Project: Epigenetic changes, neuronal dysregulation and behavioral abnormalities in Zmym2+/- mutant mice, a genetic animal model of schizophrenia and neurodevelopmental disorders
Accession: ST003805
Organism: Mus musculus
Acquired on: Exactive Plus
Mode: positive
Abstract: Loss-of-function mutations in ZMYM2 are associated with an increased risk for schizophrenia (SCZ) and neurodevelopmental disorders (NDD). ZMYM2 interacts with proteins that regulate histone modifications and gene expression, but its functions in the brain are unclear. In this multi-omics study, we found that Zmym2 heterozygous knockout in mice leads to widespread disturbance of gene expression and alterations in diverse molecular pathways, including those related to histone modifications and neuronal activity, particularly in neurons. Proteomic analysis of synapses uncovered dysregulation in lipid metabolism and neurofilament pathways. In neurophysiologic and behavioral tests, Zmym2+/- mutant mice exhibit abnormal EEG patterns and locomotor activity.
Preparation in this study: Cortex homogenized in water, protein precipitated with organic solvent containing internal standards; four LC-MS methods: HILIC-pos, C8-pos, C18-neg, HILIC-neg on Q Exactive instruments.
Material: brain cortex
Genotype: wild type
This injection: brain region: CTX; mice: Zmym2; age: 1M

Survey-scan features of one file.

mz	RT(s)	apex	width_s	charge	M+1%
226.180	218	8.8e6	3	1	14
266.173	218	1.9e6	3	1	14
244.191	218	1.9e6	3	1	15
282.204	219	3.0e6	3	1	15
250.178	219	1.8e6	3	1	14
228.196	219	4.0e6	3	1	14
378.212	220	8.7e5	3	1	16
316.188	224	5.5e6	3	1	19
276.196	224	8.7e6	3	1	19
327.008	226	2.7e6	3	1	10
223.064	226	1.0e6	3	1	3
274.274	230	1.1e7	3	1	17
317.172	230	1.2e6	3	1	19
258.206	230	1.1e6	3	1	16
466.176	232	9.2e5	3	1	19
288.290	233	4.6e7	6	1	19
228.196	233	4.6e6	3	1	15
296.220	233	3.3e6	3	1	16
230.248	233	2.8e6	3	1	14
242.211	233	1.5e6	3	1	13
239.162	234	1.2e6	3	1	13
300.290	235	3.2e6	3	1	20
244.264	235	3.1e6	5	1	17
327.078	236	1.6e6	3	1	20
304.299	237	2.7e6	3	1	22
304.285	238	5.7e6	4	1	18
430.888	239	2.6e6	3	1	10
428.891	239	1.3e6	3	1	11
452.870	239	1.2e6	3	1	10
434.882	239	8.6e5	3	1	11
343.296	241	3.9e6	3	1	21
365.278	241	1.1e6	3	1	21
302.305	242	3.5e7	3	1	19
299.162	243	2.0e6	3	1	18
277.180	243	1.5e6	3	1	19
258.279	245	4.2e6	4	1	17
223.064	245	1.2e6	3	1	4
316.321	246	1.4e7	7	1	21
453.369	246	1.7e6	3	1	28
279.159	247	7.9e6	3	1	18
332.331	247	1.2e7	3	1	24
301.141	247	2.0e6	3	1	19
328.321	248	8.3e5	3	1	22
376.306	250	1.6e6	3	1	21
420.332	250	1.4e6	3	1	25
372.311	250	9.1e5	3	1	22
285.242	251	9.3e5	3	1	19
332.331	251	1.6e7	3	1	25
272.295	253	1.2e6	7	1	20
332.316	254	1.6e6	3	1	22
285.206	256	1.9e6	7	-	-
399.251	256	3.0e6	3	1	20
297.204	256	1.7e6	3	1	17
300.290	257	2.2e6	3	1	21
282.279	257	1.0e6	3	1	20
502.317	257	8.9e5	3	1	33
437.374	260	2.0e6	3	1	25
374.363	260	8.7e5	3	1	25
459.356	260	8.6e5	3	1	28
330.337	261	1.2e8	3	1	22
236.072	261	7.9e6	263	1	11
371.327	261	1.4e6	3	1	22
284.331	261	1.0e6	3	1	18
369.125	261	9.1e5	3	1	21
360.362	261	1.8e6	3	1	28
395.277	261	1.2e6	6	-	-
304.248	262	8.9e5	3	1	16
403.233	264	1.2e6	3	1	22
302.305	264	9.4e5	3	1	21
286.310	265	1.6e7	3	1	20
372.347	265	2.4e6	3	1	24
394.329	265	9.6e5	3	1	23
346.332	266	1.3e6	3	1	25
328.321	266	9.0e5	4	1	22
360.362	266	4.6e6	3	1	27
356.352	270	5.7e6	5	1	23
344.352	273	5.5e6	6	1	24
400.342	273	2.8e6	3	1	25
360.362	274	6.6e6	3	1	27
313.274	275	1.4e6	5	-	-
394.329	275	1.1e6	3	1	25
372.347	276	1.0e6	4	1	25
326.269	276	3.2e6	3	1	22
331.224	276	8.5e5	3	1	21
810.557	276	9.9e5	4	1	48
766.531	276	2.1e6	3	1	43
370.295	277	1.5e7	3	1	22
678.479	277	5.6e6	3	1	41
722.505	277	3.6e6	4	1	42
414.321	277	2.3e7	3	1	25
590.426	277	1.3e7	3	1	34
634.452	277	8.6e6	4	1	36
397.295	277	3.3e6	3	1	26
458.348	277	2.6e7	3	1	28
502.374	277	2.3e7	3	1	29
546.400	277	1.8e7	3	1	33
441.321	277	9.5e5	3	1	33
568.340	280	1.8e6	3	1	33
251.047	280	1.8e6	3	1	11
526.293	281	3.8e6	3	1	29
544.340	281	3.0e6	3	1	33
382.332	281	9.0e5	5	1	25
502.293	281	1.6e6	3	1	27
422.324	281	1.2e6	5	1	24
426.358	284	9.9e5	4	1	28
303.253	284	8.8e6	3	1	20
285.242	284	7.8e6	3	1	18
627.481	284	2.3e6	2	1	39
334.295	284	1.0e6	3	1	20
325.235	284	2.6e7	4	1	18
538.318	284	1.7e6	4	1	32
320.280	284	1.1e6	3	1	21
496.340	288	5.5e6	3	1	26
485.290	288	7.5e6	3	1	33
543.343	288	2.1e6	3	-	-
507.272	288	1.1e6	3	1	34
358.368	288	5.1e7	3	1	24
502.317	288	1.3e7	3	1	31
516.332	288	3.2e6	3	1	33
428.337	288	8.6e5	7	1	33
468.390	289	1.1e6	3	1	24
512.416	289	8.1e5	3	1	29
424.363	289	1.1e6	3	1	23
472.364	289	9.6e5	7	1	29
314.342	294	6.8e6	3	1	22
374.303	294	2.4e6	3	1	22
356.352	294	2.0e6	3	1	24
352.321	294	6.0e6	3	1	24
496.340	295	4.2e7	3	1	26
518.322	295	2.7e6	3	1	25
454.293	296	9.8e5	3	1	26
522.356	298	4.1e6	3	1	29
420.332	300	1.3e7	3	1	25
339.251	300	2.9e6	3	1	20
317.269	300	8.1e5	3	1	23
385.379	301	1.9e6	3	1	24
336.326	302	9.8e5	5	1	26
401.267	302	9.8e5	3	1	22
388.394	304	1.5e6	3	1	30
428.374	304	1.2e6	4	1	29
300.290	305	1.0e6	3	1	17
522.356	305	8.4e6	4	1	29
256.264	308	3.5e6	3	1	17
510.356	312	1.1e7	3	1	28
566.348	316	2.1e6	2	1	31
362.326	316	1.6e7	7	1	21
374.307	316	1.1e6	7	-	-
415.237	317	2.5e6	6	1	26
637.305	317	8.3e5	3	1	41
686.576	317	3.0e6	4	-	-
654.332	317	2.2e6	3	1	35
762.504	317	1.7e6	3	1	41
331.284	318	8.4e8	3	1	20
313.274	318	4.8e8	3	1	20
353.266	318	2.3e8	5	1	21
348.311	318	2.0e8	3	1	20
683.543	318	8.7e7	4	1	41
239.237	318	3.5e7	3	1	17
257.247	318	1.3e7	3	1	18
221.226	318	4.0e6	3	1	18
271.263	318	3.4e6	4	1	25
369.240	318	3.0e6	6	1	24
745.513	318	2.9e6	3	1	54
691.529	318	2.1e6	6	1	48
685.577	318	8.9e5	3	-	-
687.578	318	1.6e6	4	-	-
429.252	319	9.9e5	6	-	-
713.511	319	8.7e5	3	1	68
282.279	319	1.5e6	4	1	21
338.341	320	8.4e5	4	1	20
566.349	323	2.1e6	7	1	38
346.274	324	1.1e7	3	1	25
351.230	324	1.2e6	4	1	23
322.274	326	8.0e6	3	1	22
327.230	327	1.6e6	3	1	24
336.326	327	3.6e6	4	1	25
404.314	328	1.3e6	3	1	24
363.253	328	9.2e6	6	1	24
385.235	328	2.3e6	6	1	25
394.295	329	1.4e6	6	1	25
524.372	330	1.9e7	3	1	30
546.353	330	1.1e6	3	1	25
482.324	331	4.0e6	3	1	25
357.300	332	8.3e5	5	1	22
379.282	332	2.2e6	5	1	23
408.309	335	9.3e5	4	1	23
367.282	336	5.9e6	3	1	21
345.300	336	2.3e6	3	1	21
327.290	336	9.6e5	3	1	24
236.072	340	7.4e6	28	-	-
408.309	343	1.1e6	4	1	26
228.196	343	1.0e6	5	1	15
337.272	343	8.7e5	3	1	21
284.295	345	2.5e6	3	1	19
359.316	349	2.9e6	3	1	22
594.381	349	8.9e5	3	1	38
363.287	353	8.0e5	2	1	21
594.379	353	1.9e6	2	-	-
310.310	354	3.7e6	3	1	19
443.268	354	2.3e6	6	-	-
747.591	354	1.2e6	6	1	47
739.605	355	5.6e7	5	1	50
286.282	355	1.3e6	3	-	-
359.315	355	5.2e8	4	1	23
376.342	355	2.2e8	4	1	23
381.297	355	1.5e8	6	1	24
390.357	355	2.1e7	6	-	-
249.258	355	3.2e6	3	1	21
742.641	355	2.0e6	3	1	56
341.305	355	2.0e8	4	1	23
267.268	355	1.8e7	4	1	20
397.271	355	2.4e6	6	1	30
299.294	355	2.2e6	3	-	-
801.576	355	1.3e6	3	1	64
285.279	356	5.6e6	4	-	-
402.338	356	8.3e5	6	-	-
391.361	356	4.8e6	6	-	-
457.283	356	8.3e5	5	1	33
350.306	357	9.3e5	4	-	-
594.380	360	2.0e6	8	-	-
422.327	365	1.5e6	4	1	29
391.285	366	8.5e6	4	1	27
413.267	366	2.6e6	4	1	26
336.326	367	1.1e6	4	1	23
353.267	369	8.7e5	33	1	23
371.316	372	2.4e6	4	1	24
236.072	381	7.1e6	85	1	11
312.326	386	1.6e6	4	1	22
573.406	393	8.9e5	4	1	38
360.324	393	1.9e7	4	1	24
369.384	393	1.2e7	4	1	26
697.658	393	2.4e6	3	1	50
321.315	393	1.0e6	4	1	25
338.342	393	1.0e8	4	1	23
675.677	393	4.8e6	3	1	47
551.425	393	1.4e6	4	1	39
404.374	396	2.5e6	3	1	26
369.336	396	1.2e6	4	1	26
409.329	396	7.7e6	3	1	27
387.347	396	3.7e6	4	1	25
622.445	396	1.2e7	3	1	35
441.298	399	5.1e6	11	-	-
450.358	400	2.8e6	11	1	31
419.316	400	1.3e7	11	1	27
442.301	402	1.5e6	11	-	-
350.342	406	1.6e6	4	1	25
439.355	412	1.1e6	3	1	30
340.357	426	2.2e6	4	1	24
366.373	433	1.4e6	3	1	24
437.361	436	1.0e6	3	1	25
359.316	447	1.1e6	6	-	-
369.352	447	8.1e7	4	1	29
409.344	447	3.2e6	3	1	30
531.408	452	3.3e6	4	1	32
564.430	454	1.4e6	3	1	32
568.567	457	8.1e5	4	1	36
360.324	458	1.2e6	46	1	23
884.544	460	8.6e5	3	1	56
657.236	483	8.9e5	4	1	30
596.598	484	2.1e6	4	1	41
730.537	484	9.9e5	17	1	47
880.513	485	2.3e6	4	1	51
754.539	486	9.3e5	3	1	47
805.557	492	1.6e6	6	1	30
762.507	492	1.2e6	5	1	46
804.554	492	3.2e6	6	-	-
536.165	495	9.1e5	4	1	49
706.538	495	8.6e7	3	1	43
780.554	495	5.6e6	7	1	51
738.506	495	9.7e5	4	1	52
550.629	495	8.2e5	4	1	47
728.520	496	6.1e6	4	1	41
813.497	496	1.1e6	4	1	47
878.569	496	5.6e6	3	1	53
836.522	496	2.9e6	3	1	55
900.556	497	1.1e6	4	1	59
705.581	497	1.2e6	4	-	-
725.556	498	1.7e6	4	1	41
773.946	498	2.8e6	3	2	83
366.140	498	1.1e6	3	1	17
703.575	498	1.1e7	4	1	44
854.569	500	9.5e6	3	1	57
812.522	500	2.0e6	3	1	59
830.569	500	4.6e6	6	1	54
725.517	500	4.0e6	3	1	44
720.562	500	9.6e5	3	1	46
768.554	500	8.3e5	3	1	45
788.522	501	1.8e6	3	1	48
599.504	501	3.9e6	4	1	45
881.515	501	1.1e6	4	1	53
876.559	501	6.2e6	4	1	51
859.533	501	2.1e6	3	1	49
808.512	501	1.7e6	4	1	48
748.569	501	1.2e6	4	1	50
756.553	502	2.9e6	6	1	45
754.535	504	1.2e7	6	-	-
839.512	504	1.8e6	5	1	44
732.554	504	1.6e8	8	1	44
755.538	505	5.2e6	6	-	-
690.507	506	8.1e5	3	1	46
560.501	506	2.5e6	4	1	37
538.519	506	2.5e6	4	1	39
740.545	506	2.2e6	3	1	53
520.509	506	1.2e6	3	-	-
751.572	508	3.7e6	3	1	46
729.590	508	3.2e7	4	1	45
728.603	508	1.0e6	3	-	-
624.628	508	1.4e6	3	-	-
751.532	509	1.8e6	3	1	42
720.554	510	2.7e7	3	-	-
902.575	510	5.1e6	3	1	56
834.528	510	4.0e6	4	1	51
625.519	510	2.6e6	3	1	45
742.534	510	1.3e6	3	1	40
828.550	510	1.4e7	5	1	53
721.557	510	1.1e7	3	1	26
766.580	510	7.0e6	3	1	46
856.585	510	1.4e6	4	1	66
744.598	511	7.1e6	3	1	51
864.621	511	9.7e5	4	1	59
726.587	511	2.0e6	3	1	57
806.569	511	5.2e8	3	1	51
884.543	511	3.5e6	4	1	77
805.023	511	1.2e6	3	2	49
767.532	511	3.2e6	3	1	13
746.607	511	8.8e5	3	-	-
764.523	512	1.4e8	4	1	47
786.504	512	5.6e6	4	1	52
717.590	512	1.4e6	3	1	59
422.762	512	9.9e5	5	2	53
804.517	512	9.3e5	3	-	-
758.570	514	1.4e8	3	1	48
780.551	514	5.5e6	3	1	43
716.522	514	2.7e6	4	1	45
692.558	515	1.8e6	4	-	-
793.558	515	1.2e6	3	-	-
805.053	515	9.3e5	3	1	40
866.519	515	8.3e5	5	1	47
782.569	516	6.1e8	4	1	48
740.522	516	3.1e7	3	1	46
804.550	516	2.1e7	5	1	51
762.505	516	1.6e6	4	-	-
801.541	516	1.4e6	3	2	99
794.059	516	1.1e6	3	2	73
693.561	516	9.4e5	3	-	-
840.622	516	9.4e5	4	1	61
564.535	516	2.5e7	4	1	38
410.762	516	1.8e6	4	2	46
546.524	517	8.5e6	4	1	39
889.529	517	1.0e6	4	-	-
772.528	518	1.9e6	3	1	45
586.517	518	6.7e6	4	1	45
746.569	519	2.1e7	4	1	42
812.519	519	2.0e6	4	1	51
854.566	520	5.2e6	3	1	53
832.585	520	9.7e7	4	1	53
790.538	520	3.6e7	4	1	51
236.072	520	2.2e6	6	1	13
710.592	520	1.5e6	3	1	43
750.585	521	1.7e7	3	1	47
728.603	521	1.2e7	3	1	41
882.601	521	1.9e6	3	1	47
766.565	521	1.8e6	2	1	57
842.560	521	1.1e6	3	-	-
840.553	522	6.2e6	3	1	47
830.567	522	2.2e6	2	1	50
577.519	522	2.2e6	3	1	35
749.530	522	1.2e6	3	-	-
756.550	522	2.0e7	6	1	43
785.588	522	1.7e7	6	1	27
742.535	522	2.0e6	6	1	48
718.574	522	1.8e6	4	-	-
748.526	522	1.3e6	3	-	-
762.526	522	3.0e6	6	1	54
818.524	522	1.4e6	6	1	62
809.588	523	3.9e7	6	1	31
808.584	523	7.7e7	6	-	-
387.263	523	1.2e6	5	-	-
735.661	524	1.6e6	4	-	-
734.569	524	1.4e9	5	1	45
766.536	524	1.7e7	5	1	50
753.540	524	3.7e6	4	2	91
386.762	524	2.1e6	6	-	-
692.522	525	1.2e6	4	-	-
719.579	525	1.0e6	6	-	-
674.511	525	8.1e5	5	-	-
736.506	525	8.2e5	2	-	-
745.557	526	3.0e6	5	2	90
792.622	526	1.5e6	7	1	48
787.535	526	1.1e6	5	-	-
772.527	526	8.8e5	3	-	-
757.055	526	8.4e5	2	-	-
817.554	526	1.4e6	2	-	-
778.535	526	2.8e6	2	1	56
820.582	526	2.4e6	3	1	54
858.600	526	2.3e6	4	1	60
816.554	526	1.6e6	4	-	-
752.061	527	2.0e6	2	2	97
753.588	527	9.4e6	2	1	38
772.585	527	2.6e6	4	-	-
